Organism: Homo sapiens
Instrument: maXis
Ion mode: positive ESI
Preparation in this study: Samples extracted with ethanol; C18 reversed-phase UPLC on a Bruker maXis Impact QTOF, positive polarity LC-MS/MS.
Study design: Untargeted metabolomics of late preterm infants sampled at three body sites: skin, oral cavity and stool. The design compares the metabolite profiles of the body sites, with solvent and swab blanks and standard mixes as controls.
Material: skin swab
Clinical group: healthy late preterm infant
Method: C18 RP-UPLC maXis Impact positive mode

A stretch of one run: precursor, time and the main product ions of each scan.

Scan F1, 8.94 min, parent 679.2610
337.1088   52.6 / 338.1129   6.8 / 365.1414   100.0 / 366.1461   24.6

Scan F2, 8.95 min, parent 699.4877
117.0938   3.6 / 157.1066   1.7 / 337.1093   3.3 / 459.3279   1.7 / 697.4667   1.7 / 697.5334   1.5 / 699.4865   100.0

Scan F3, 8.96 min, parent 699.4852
108.0899   0.9 / 157.1056   0.9 / 175.1360   1.2 / 313.1981   1.0 / 401.2380   1.5 / 505.3380   1.5 / 563.3818   1.5 / 697.4743   1.2 / 699.4843   100.0

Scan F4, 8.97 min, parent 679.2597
108.0882   4.4 / 117.0932   8.3 / 337.1100   44.9 / 338.1140   11.5 / 365.1406   100.0 / 366.1446   24.0

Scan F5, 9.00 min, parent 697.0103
117.0932   78.6 / 157.1059   50.8 / 175.1335   51.3 / 337.1055   72.2 / 389.2592   100.0 / 447.2999   67.4 / 506.3537   44.9 / 564.3845   51.9 / 679.4734   55.6 / 693.4719   74.3 / 694.4743   49.2 / 695.4707   65.2

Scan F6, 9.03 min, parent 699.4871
117.0939   1.4 / 157.1065   0.7 / 175.1362   1.3 / 337.1091   1.9 / 384.3328   1.7 / 389.2546   1.9 / 401.3562   1.2 / 402.3504   0.7 / 447.2981   0.8 / 505.3437   1.0 / 563.3861   0.7 / 621.4240   0.7 / 665.6021   0.8 / 679.4787   1.0 / 697.4829   0.8 / 699.4847   100.0

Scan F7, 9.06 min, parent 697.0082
105.0723   4.4 / 115.0772   4.3 / 175.1369   4.3 / 313.2006   4.7 / 337.1021   6.3 / 355.3063   12.3 / 384.3314   100.0 / 385.3383   8.3 / 401.3572   32.4 / 402.3659   4.1 / 505.3367   6.5 / 621.4372   4.1 / 665.6066   22.6 / 693.4462   4.4 / 694.4544   5.4 / 694.4858   5.5 / 695.4855   12.2

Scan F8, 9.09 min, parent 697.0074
115.0792   9.6 / 131.0878   8.2 / 186.1260   8.3 / 337.1067   17.4 / 355.3062   10.9 / 384.3307   100.0 / 389.2554   10.5 / 401.3583   71.3 / 402.3522   10.5 / 563.3812   9.4 / 665.6042   28.6 / 679.4786   11.9 / 693.4595   15.6 / 694.4719   11.0

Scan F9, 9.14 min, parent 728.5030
505.3492   1.6 / 724.6055   1.7 / 724.9733   5.7 / 725.5001   13.1 / 725.6243   1.5 / 725.8396   16.8 / 726.1724   8.9 / 726.5081   6.5 / 726.8388   2.1 / 728.5063   100.0

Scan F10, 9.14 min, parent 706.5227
99.0806   5.2 / 108.0886   10.2 / 115.0766   9.1 / 117.0951   16.1 / 137.1054   5.4 / 157.1237   7.2 / 175.1380   10.3 / 233.1761   8.1 / 337.1068   6.1 / 365.1393   100.0 / 366.1436   22.2 / 384.3298   4.7 / 385.3325   5.5 / 386.3344   4.4 / 702.9727   6.5 / 703.4666   8.9 / 703.5392   6.3 / 703.6409   7.0

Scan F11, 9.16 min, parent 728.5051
117.0940   1.3 / 175.1345   0.8 / 337.1117   0.8 / 389.2567   1.8 / 390.2582   1.0 / 447.2989   0.9 / 505.3379   1.2 / 563.3741   0.8 / 724.9811   1.1 / 725.4995   7.4 / 725.8337   7.2 / 725.9977   0.9 / 726.1750   4.9 / 726.5110   2.6 / 726.8387   1.4 / 728.5069   100.0

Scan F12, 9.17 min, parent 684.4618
100.1150   4.7 / 115.0737   5.4 / 295.0064   4.6 / 337.1084   9.4 / 339.1176   4.6 / 364.3628   10.5 / 365.1412   17.0 / 366.1422   12.9 / 367.1461   9.7 / 368.1482   5.8 / 381.3901   34.4 / 382.3985   9.2 / 645.6414   35.9 / 646.6475   16.2 / 680.9454   8.5 / 681.4607   9.2 / 684.4620   100.0

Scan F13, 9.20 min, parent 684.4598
337.1084   9.4 / 338.1097   10.3 / 364.3615   9.6 / 365.1464   9.4 / 366.1438   23.9 / 367.1470   9.9 / 368.1492   4.8 / 381.3915   43.9 / 382.3929   10.7 / 645.6364   27.2 / 646.6382   17.3 / 680.9456   13.2 / 681.4488   10.3 / 684.4612   100.0

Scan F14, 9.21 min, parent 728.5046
81.0352   0.5 / 117.0921   1.3 / 157.1052   1.0 / 175.1356   0.6 / 186.1214   0.6 / 337.1072   1.5 / 389.2560   1.0 / 447.2976   1.0 / 505.3362   1.6 / 563.3868   1.3 / 621.4223   0.8 / 679.4587   0.6 / 724.9609   0.5 / 725.5012   4.1 / 725.8365   5.0 / 726.1732   4.3 / 726.5060   1.7 / 728.5057   100.0

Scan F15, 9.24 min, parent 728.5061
115.0754   0.6 / 117.0914   1.2 / 175.1374   0.9 / 337.1079   3.8 / 387.2388   0.6 / 389.2456   0.8 / 447.2962   1.6 / 505.3435   1.3 / 563.3914   1.3 / 679.4598   0.8 / 725.5056   5.2 / 725.8412   6.0 / 726.1747   5.7 / 726.5029   2.9 / 726.8463   0.6 / 728.5047   100.0

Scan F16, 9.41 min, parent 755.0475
99.0814   27.8 / 115.0748   30.7 / 117.0933   47.3 / 157.1053   93.0 / 175.1330   44.7 / 186.1274   32.0 / 215.1416   26.2 / 233.1754   35.8 / 313.2040   34.8 / 337.1044   41.2 / 389.2599   57.5 / 445.2796   26.5 / 447.2959   100.0 / 505.3397   55.9 / 563.3806   77.3 / 621.4191   70.3 / 679.4602   62.0 / 737.5098   30.7

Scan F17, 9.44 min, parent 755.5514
157.1032   58.0 / 157.1270   50.2 / 175.1322   97.6 / 186.1256   41.1 / 389.2570   36.7 / 445.2428   36.7 / 447.3023   74.9 / 448.3020   39.6 / 505.3435   70.5 / 506.3330   37.7 / 563.3796   83.6 / 621.4265   100.0 / 679.4713   85.5

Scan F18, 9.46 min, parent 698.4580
675.4502   6.5 / 698.4573   100.0

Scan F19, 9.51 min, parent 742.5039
99.0753   5.4 / 115.0752   13.4 / 117.0903   4.6 / 157.1067   4.6 / 175.1347   8.1 / 233.1763   4.7 / 313.2000   8.4 / 331.2109   5.0 / 387.2419   10.6 / 389.2502   14.3 / 445.2857   6.1 / 447.2989   11.2 / 505.3399   12.4 / 563.3919   5.2 / 622.4283   5.5 / 679.4527   5.5 / 719.9990   5.3 / 742.5010   100.0

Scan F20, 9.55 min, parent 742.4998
115.0783   7.9 / 117.0931   12.3 / 175.1383   5.0 / 337.1088   6.9 / 365.1376   5.9 / 445.2789   4.9 / 447.2933   5.5 / 621.4435   5.0 / 679.4766   6.7 / 742.4991   100.0

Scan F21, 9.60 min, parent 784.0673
115.0784   27.5 / 117.0902   63.3 / 175.1323   61.7 / 186.1238   48.1 / 233.1781   70.7 / 331.2076   24.1 / 365.1440   25.3 / 389.2535   51.9 / 447.2945   100.0 / 505.3407   72.5 / 563.3857   46.9 / 621.4197   47.2 / 622.4294   27.5 / 679.4612   50.0 / 680.4703   27.8 / 737.5123   46.0

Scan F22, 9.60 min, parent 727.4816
99.0816   5.1 / 115.0757   4.7 / 117.0919   5.1 / 337.1125   5.4 / 704.9725   6.8 / 725.5016   18.9 / 725.8373   21.2 / 727.4780   100.0

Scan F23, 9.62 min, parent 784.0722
108.0866   43.9 / 115.0792   36.5 / 117.0911   86.8 / 157.1056   43.3 / 157.1246   42.6 / 175.1340   100.0 / 233.1754   48.5 / 244.1676   29.8 / 337.1123   36.2 / 389.2553   58.9 / 447.2985   86.8 / 505.3389   32.5 / 506.3414   32.5 / 563.3788   47.5 / 621.4243   77.9 / 679.4722   46.3 / 680.4742   27.6 / 737.5121   61.3

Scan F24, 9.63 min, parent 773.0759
115.0771   56.7 / 117.0934   68.0 / 157.1052   36.0 / 157.1231   34.5 / 175.1346   48.9 / 186.1253   30.4 / 233.1777   40.8 / 331.2110   32.3 / 389.2541   83.1 / 445.2785   31.3 / 447.2955   100.0 / 503.3221   27.3 / 505.3415   82.5 / 563.3837   74.6 / 621.4229   66.6 / 679.4670   58.2 / 737.5073   41.6 / 771.5170   27.0

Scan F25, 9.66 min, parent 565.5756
281.2991   16.8 / 282.2413   5.8 / 282.2821   100.0 / 283.2829   18.0 / 299.3075   27.3 / 309.3299   12.7 / 310.3146   82.5 / 311.3174   19.2 / 327.3438   29.5 / 337.1039   5.3 / 563.3694   6.6 / 565.5705   9.1

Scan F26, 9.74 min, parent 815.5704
175.1374   2.2 / 215.1453   2.1 / 337.1085   3.8 / 351.2270   1.5 / 389.2535   1.9 / 505.3418   3.2 / 563.3751   2.3 / 815.5663   100.0

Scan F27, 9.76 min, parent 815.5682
115.0764   0.8 / 117.0924   0.8 / 157.1266   0.9 / 175.1329   0.9 / 186.1250   0.7 / 337.1074   2.6 / 380.2420   0.8 / 389.2589   1.8 / 447.2954   1.5 / 467.3160   0.7 / 503.3194   0.7 / 505.3464   1.7 / 563.3846   0.9 / 621.4184   1.3 / 622.4290   0.8 / 679.4583   0.8 / 815.5682   100.0

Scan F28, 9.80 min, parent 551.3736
155.0799   5.7 / 174.0732   14.8 / 249.0655   6.6 / 551.3763   100.0

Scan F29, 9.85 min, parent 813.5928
157.1049   32.4 / 175.1366   43.8 / 186.1292   34.3 / 337.1075   100.0 / 438.2831   31.1 / 447.3141   34.3 / 467.8159   32.1 / 505.3387   50.5 / 525.3656   28.2 / 561.3611   31.4 / 563.3809   35.9 / 621.4134   35.9 / 679.4676   60.9 / 737.5141   29.2

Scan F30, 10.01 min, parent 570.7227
154.0544   2.3 / 174.0707   4.9 / 247.0561   3.5 / 249.0649   5.4 / 570.7214   100.0
